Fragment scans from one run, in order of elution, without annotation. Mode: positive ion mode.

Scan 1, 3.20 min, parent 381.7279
strong (>30%): 89.060 133.085 144.078 177.115 188.106 373.218
medium (5-30%): 90.063 124.082 166.089 196.986 210.120 233.071 243.148 251.083 277.999 365.151 373.725 379.255

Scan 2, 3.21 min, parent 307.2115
strong (>30%): 137.009 171.014 223.119 307.212
medium (5-30%): 83.086 121.013 122.012 139.024 153.002 155.016 157.019 173.011 205.109 221.098 239.108 288.198 289.205 305.196

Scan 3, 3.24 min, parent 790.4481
strong (>30%): 790.450
weak (<5%): 117.072 122.074 133.086 167.096 176.066 177.102 320.089 367.692 631.283 717.870 766.377 786.489 787.490 787.789 787.918 788.206 788.503

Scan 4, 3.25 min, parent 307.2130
strong (>30%): 137.008 153.004 171.013 307.211
medium (5-30%): 121.014 122.014 138.007 138.092 155.019 156.024 166.086 180.102 181.108 223.113 224.122 239.112 245.168 305.189

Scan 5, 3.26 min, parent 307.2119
strong (>30%): 171.013 223.118 307.212
medium (5-30%): 121.014 137.009 138.094 153.003 154.002 155.019 166.085 180.102 181.104 221.102 224.121 239.112 245.166 305.187
weak (<5%): 240.118

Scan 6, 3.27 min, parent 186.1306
strong (>30%): 163.115 181.126
medium (5-30%): 79.021 127.096 145.104 164.117 186.130
weak (<5%): 75.026 77.005 89.043 95.019 99.067 121.067 128.097 132.991 135.084 147.082 181.948

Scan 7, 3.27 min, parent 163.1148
strong (>30%): 75.024 79.021 86.004 116.969 131.054 137.057 140.063 146.061 149.069 153.062 160.067 163.115
medium (5-30%): 86.952 97.988 130.043 142.067 145.106 151.902

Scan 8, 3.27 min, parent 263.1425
strong (>30%): 200.098 263.146
medium (5-30%): 97.995 115.004 116.005 119.087 133.007 149.048 153.987 158.052 163.111 172.995 187.097 191.098 201.254 209.108 223.167 255.094

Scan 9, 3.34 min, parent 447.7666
strong (>30%): 89.060 133.088 166.093 177.111 436.777 439.253 446.216
medium (5-30%): 124.083 162.111 178.119 188.105 221.137 225.045 254.144 265.162 305.179 439.750 447.767

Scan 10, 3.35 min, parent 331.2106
strong (>30%): 307.213 331.211
medium (5-30%): 121.014 137.009 153.003 155.016 171.014 223.118 308.207 329.193
weak (<5%): 122.012 224.117 239.113 240.116 254.821 277.203 289.191 309.207

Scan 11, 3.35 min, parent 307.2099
strong (>30%): 121.015 137.009 171.014 307.211
medium (5-30%): 108.079 124.078 153.003 154.002 155.020 172.014 180.104 223.119 224.116 239.111 245.164 290.138 305.188
weak (<5%): 240.118

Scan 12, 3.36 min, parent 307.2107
strong (>30%): 171.013 307.212
medium (5-30%): 121.012 137.007 139.023 153.003 155.018 180.104 223.118 224.120 239.113 289.198 305.187
weak (<5%): 117.091 156.020 173.016 205.103 289.155

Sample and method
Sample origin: Homo sapiens
Mass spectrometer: maXis impact HD
Sample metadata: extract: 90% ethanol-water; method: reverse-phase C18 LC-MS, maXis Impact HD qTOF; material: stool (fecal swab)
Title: American Gut Phase 1 - Metabolomics
